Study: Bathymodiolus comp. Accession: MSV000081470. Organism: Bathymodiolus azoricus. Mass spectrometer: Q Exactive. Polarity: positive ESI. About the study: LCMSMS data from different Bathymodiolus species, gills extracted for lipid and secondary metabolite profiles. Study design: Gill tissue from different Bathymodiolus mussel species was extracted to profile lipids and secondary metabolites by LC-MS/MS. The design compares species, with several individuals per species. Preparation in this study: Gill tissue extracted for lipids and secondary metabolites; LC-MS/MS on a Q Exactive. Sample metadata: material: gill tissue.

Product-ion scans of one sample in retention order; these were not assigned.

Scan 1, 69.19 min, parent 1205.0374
- over 33%: 614.5498
- 8 to 33%: 613.4789, 615.5533
- up to 8%: 86.0969, 146.9815, 184.0731

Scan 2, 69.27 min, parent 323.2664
- over 33%: 262.2140
- 8 to 33%: 263.2174, 294.8360, 323.2657
- up to 8%: 59.0499, 66.9896, 232.8357, 264.2299, 295.8360, 308.2426

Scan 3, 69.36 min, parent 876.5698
- over 33%: 86.0968, 146.9816, 625.5156
- 8 to 33%: 603.5344, 626.5212, 749.5068
- up to 8%: 69.0706, 71.0736, 81.0704, 83.0860, 90.9771, 95.0858, 97.1012, 104.1075, 248.0024, 291.9920, 604.5388, 624.4996, 750.5093, 808.5822

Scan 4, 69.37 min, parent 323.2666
- over 33%: 262.2140
- 8 to 33%: 263.2175, 294.8360, 323.2657
- up to 8%: 59.0499, 82.0268, 220.8836, 264.2290, 308.2430

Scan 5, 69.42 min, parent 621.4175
- over 33%: 621.4180
- 8 to 33%: 327.1613
- up to 8%: 59.0499, 90.9771, 184.0739, 307.1363, 309.1504, 329.1783, 347.1868, 385.2025

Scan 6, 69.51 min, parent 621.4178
- over 33%: 621.4177
- 8 to 33%: 309.1504, 327.1613
- up to 8%: 59.0499, 80.9484, 90.9772, 184.0735, 307.1341, 310.1544, 325.1466, 328.1656, 329.1778, 347.1875, 385.2026

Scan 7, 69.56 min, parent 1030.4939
- over 33%: 86.0969, 146.9816, 625.5153
- 8 to 33%: 184.0734, 603.5346, 626.5188, 749.5073
- up to 8%: 81.0704, 83.0860, 90.9771, 95.0859, 97.1014, 313.2736, 493.2698, 604.5366, 623.4965, 808.5763

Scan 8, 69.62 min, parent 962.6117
- over 33%: 146.9817, 749.5466, 779.5582
- 8 to 33%: 86.0970, 625.5165, 661.5377, 719.5376, 748.5394, 750.5491, 780.5604
- up to 8%: 184.0735, 313.2738, 603.5342, 604.5359, 626.5198, 662.5446, 705.5201, 718.5274, 733.5114, 747.5265, 962.6031

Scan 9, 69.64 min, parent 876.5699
- over 33%: 86.0969, 146.9817, 625.5160
- 8 to 33%: 603.5345, 626.5195, 749.5080
- up to 8%: 71.0736, 81.0704, 95.0857, 313.2733, 493.2666, 530.3613, 604.5364, 750.5129, 808.5820

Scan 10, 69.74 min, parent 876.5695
- over 33%: 86.0969, 146.9817, 625.5156
- 8 to 33%: 313.2732, 603.5341, 626.5193, 749.5083
- up to 8%: 71.0736, 95.0858, 493.2687, 530.3593, 604.5373, 750.5148, 808.5820

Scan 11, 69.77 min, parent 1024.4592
- over 33%: 86.0970, 146.9817, 625.5158, 626.5189
- 8 to 33%: 313.2737, 478.3310, 530.3623, 603.5359, 604.5345, 627.5215, 749.5100, 750.5121
- up to 8%: 71.0736, 71.0861, 81.0704, 90.9771, 95.0860, 104.1074, 184.0738, 226.9515, 421.9180, 493.2693, 531.3607, 605.5366, 808.5786, 809.5780

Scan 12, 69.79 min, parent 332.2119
- over 33%: 270.2697, 332.2122
- 8 to 33%: 260.8746, 269.2667, 304.8645
- up to 8%: 98.9846, 259.8773, 268.2634, 271.2724, 286.8535, 303.8671

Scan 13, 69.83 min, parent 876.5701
- over 33%: 146.9816, 625.5157
- 8 to 33%: 86.0969, 313.2733, 603.5341, 626.5190, 749.5085
- up to 8%: 71.0736, 95.0859, 493.2683, 604.5381, 750.5138, 808.5827

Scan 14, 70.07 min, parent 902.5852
- over 33%: 86.0969, 146.9816, 651.5312
- 8 to 33%: 629.5475, 652.5358, 775.5238
- up to 8%: 71.0735, 81.0704, 83.0860, 90.9770, 95.0859, 226.9506, 288.9218, 339.2891, 493.2669, 625.5101, 630.5500, 776.5287, 834.5904, 835.5989, 902.5945

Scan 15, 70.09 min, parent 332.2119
- over 33%: 332.2120
- 8 to 33%: 269.2665, 270.2696
- up to 8%: 98.9845, 259.8771, 260.8747, 268.2632, 271.2727, 286.8541, 303.8671, 304.8643

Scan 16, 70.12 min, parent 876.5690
- over 33%: 86.0969, 146.9818, 625.5159
- 8 to 33%: 313.2733, 603.5346, 626.5197, 749.5075
- up to 8%: 71.0735, 81.0702, 83.0861, 90.9770, 95.0858, 226.9514, 493.2654, 604.5355, 750.5103, 808.5815

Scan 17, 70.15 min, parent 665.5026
- over 33%: 148.0133, 540.4745, 558.4851
- 8 to 33%: 59.0500, 90.9771, 130.0027, 541.4788, 559.4897
- up to 8%: 57.0342, 80.9483, 158.9643, 220.9343, 500.4835

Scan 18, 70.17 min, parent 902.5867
- over 33%: 86.0969, 146.9817, 651.5316
- 8 to 33%: 629.5499, 652.5347, 775.5227
- up to 8%: 71.0736, 90.9772, 226.9513, 288.9225, 339.2898, 630.5519, 650.5190, 776.5265, 834.5940, 902.5838

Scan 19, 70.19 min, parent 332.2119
- over 33%: 270.2696, 332.2121
- 8 to 33%: 269.2666
- up to 8%: 98.9845, 260.8744, 268.2634, 271.2726, 286.8551, 304.8647

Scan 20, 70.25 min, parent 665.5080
- over 33%: 148.0134, 540.4751, 558.4856
- 8 to 33%: 59.0500, 90.9769, 130.0029, 541.4786, 559.4885
- up to 8%: 57.0343, 86.0970, 101.9719, 158.9643, 365.3051

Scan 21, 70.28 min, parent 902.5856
- over 33%: 146.9817, 651.5316
- 8 to 33%: 86.0969, 629.5497, 652.5352, 775.5238
- up to 8%: 71.0736, 90.9771, 226.9518, 288.9231, 339.2897, 630.5500, 776.5328, 834.5947, 902.5823

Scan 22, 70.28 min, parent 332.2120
- over 33%: 270.2697, 332.2121
- 8 to 33%: 269.2666
- up to 8%: 98.9845, 260.8745, 268.2633, 271.2725, 303.8674, 304.8643

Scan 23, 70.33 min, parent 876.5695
- over 33%: 86.0969, 146.9817, 625.5157
- 8 to 33%: 313.2733, 603.5334, 626.5186, 749.5098
- up to 8%: 71.0734, 81.0705, 83.0862, 90.9771, 95.0860, 109.1016, 158.9645, 184.0734, 226.9516, 288.9221, 493.2702, 604.5407, 750.5093, 808.5858, 876.5578

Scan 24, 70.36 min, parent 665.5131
- over 33%: 148.0133, 540.4752, 558.4850, 665.5206
- 8 to 33%: 90.9771, 130.0027, 559.4880
- up to 8%: 59.0499, 95.0859, 158.9642, 365.3056, 387.2868, 500.4811, 541.4809

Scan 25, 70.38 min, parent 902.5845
- over 33%: 146.9817, 651.5318
- 8 to 33%: 86.0969, 90.9772, 629.5497, 652.5363, 775.5269
- up to 8%: 71.0737, 81.0705, 95.0858, 158.9642, 226.9513, 288.9222, 339.2893, 630.5527, 776.5280, 834.5915

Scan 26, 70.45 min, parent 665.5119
- over 33%: 148.0133, 540.4750, 558.4849, 665.5131
- 8 to 33%: 130.0029
- up to 8%: 59.0499, 80.9483, 90.9772, 95.0862, 301.2149, 331.2599, 335.2589, 357.2388, 365.3061, 387.2869, 541.4796, 559.4891

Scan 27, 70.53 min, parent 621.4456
- over 33%: 553.4592
- 8 to 33%: 90.9749, 554.4616
- up to 8%: 90.0896, 90.9813, 313.0258, 369.0905, 575.4452

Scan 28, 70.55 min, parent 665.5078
- over 33%: 148.0133, 540.4748, 558.4858
- 8 to 33%: 59.0500, 130.0029, 553.4597, 559.4873, 665.5078
- up to 8%: 57.0705, 86.0969, 90.9771, 478.3307, 541.4779

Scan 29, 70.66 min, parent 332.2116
- over 33%: 270.2697, 332.2122
- 8 to 33%: 269.2667
- up to 8%: 98.9846, 260.8746, 268.2631, 271.2726, 304.8651

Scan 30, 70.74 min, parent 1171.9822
- over 33%: 641.5106
- 8 to 33%: 86.0969, 146.9815, 184.0729, 553.4586, 642.5128
- up to 8%: 90.9773, 226.9518, 735.5205

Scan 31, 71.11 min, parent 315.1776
- over 33%: 315.1761
- 8 to 33%: 90.9770, 254.2096, 254.2459
- up to 8%: 102.9479, 144.9944, 163.0049, 215.0874, 218.1895, 240.2312, 255.1569, 255.2139, 255.2498, 256.8783, 268.2612, 269.2665, 270.2684, 300.8659

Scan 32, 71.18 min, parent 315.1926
- over 33%: 90.9771, 254.2096, 254.2459, 269.2668
- up to 8%: 102.9480, 144.9943, 163.0047, 215.0877, 218.1888, 240.2315, 255.1575, 255.2143, 255.2492, 256.8762, 268.2612, 270.2411, 270.2683, 300.8668

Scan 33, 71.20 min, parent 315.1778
- over 33%: 315.1762
- 8 to 33%: 90.9771, 254.2097, 254.2460
- up to 8%: 102.9480, 144.9941, 163.0050, 215.0882, 218.1872, 240.2324, 255.1569, 255.2139, 255.2492, 256.8763, 269.2668, 270.2695, 300.8665

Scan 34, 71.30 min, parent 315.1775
- over 33%: 315.1761
- 8 to 33%: 90.9771, 254.2096, 254.2459
- up to 8%: 57.0704, 62.9821, 102.9483, 116.9633, 144.9943, 163.0055, 215.0873, 218.1885, 240.2324, 255.1566, 255.2149, 255.2492, 256.8777, 268.2604, 269.2665, 270.2408, 270.2680

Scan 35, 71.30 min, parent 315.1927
- over 33%: 90.9771, 254.2096, 254.2461
- 8 to 33%: 269.2667
- up to 8%: 80.9482, 102.9484, 116.9636, 144.9950, 163.0058, 215.0880, 218.1889, 240.2323, 255.1559, 255.2143, 255.2493, 268.2610, 270.2690

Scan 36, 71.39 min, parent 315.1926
- over 33%: 90.9771, 254.2095, 254.2459, 269.2666
- 8 to 33%: 240.2315
- up to 8%: 57.0705, 62.9820, 102.9486, 116.9634, 144.9943, 163.0053, 163.9759, 215.0880, 218.1889, 255.1567, 255.2147, 255.2488, 268.2622, 270.2408, 270.2683, 283.2814

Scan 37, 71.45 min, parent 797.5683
- over 33%: 184.0732, 797.5670
- 8 to 33%: 86.0969, 146.9817
- up to 8%: 57.0707, 69.0706, 71.0862, 83.0861, 85.1014, 87.0998, 90.9770, 97.1017, 158.9638, 185.0770, 226.9515, 591.5665, 613.5427, 737.5344

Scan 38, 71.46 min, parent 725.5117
- over 33%: 665.4895, 695.4995
- 8 to 33%: 59.0498, 80.9484, 90.9771, 158.9641, 216.9224, 226.9516, 257.0784, 271.0938, 651.4728, 664.4813, 679.4694, 694.4884, 696.5050
- up to 8%: 67.0547, 86.0968, 96.0920, 112.0602, 117.0913, 146.9812, 152.8286, 184.0725, 218.0556, 227.0689, 288.9225, 385.1802, 549.3570, 594.3494, 666.4868, 693.7671

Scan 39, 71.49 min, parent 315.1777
- over 33%: 315.1761
- 8 to 33%: 90.9771, 254.2095, 254.2459
- up to 8%: 57.0703, 62.9823, 102.9486, 116.9634, 132.9581, 144.9945, 163.0054, 215.0871, 218.1886, 240.2319, 255.1565, 255.2140, 255.2484, 268.2614, 269.2664, 270.2405, 270.2680, 283.2816

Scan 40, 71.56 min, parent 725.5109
- over 33%: 665.4877, 695.5001
- 8 to 33%: 80.9484, 90.9771, 257.0779, 271.0937, 651.4733, 664.4807, 679.4674, 694.4912, 696.5042, 725.5098
- up to 8%: 59.0499, 158.9641, 226.9510, 227.0679, 241.0833, 272.1008, 666.4902, 668.5961, 680.4729
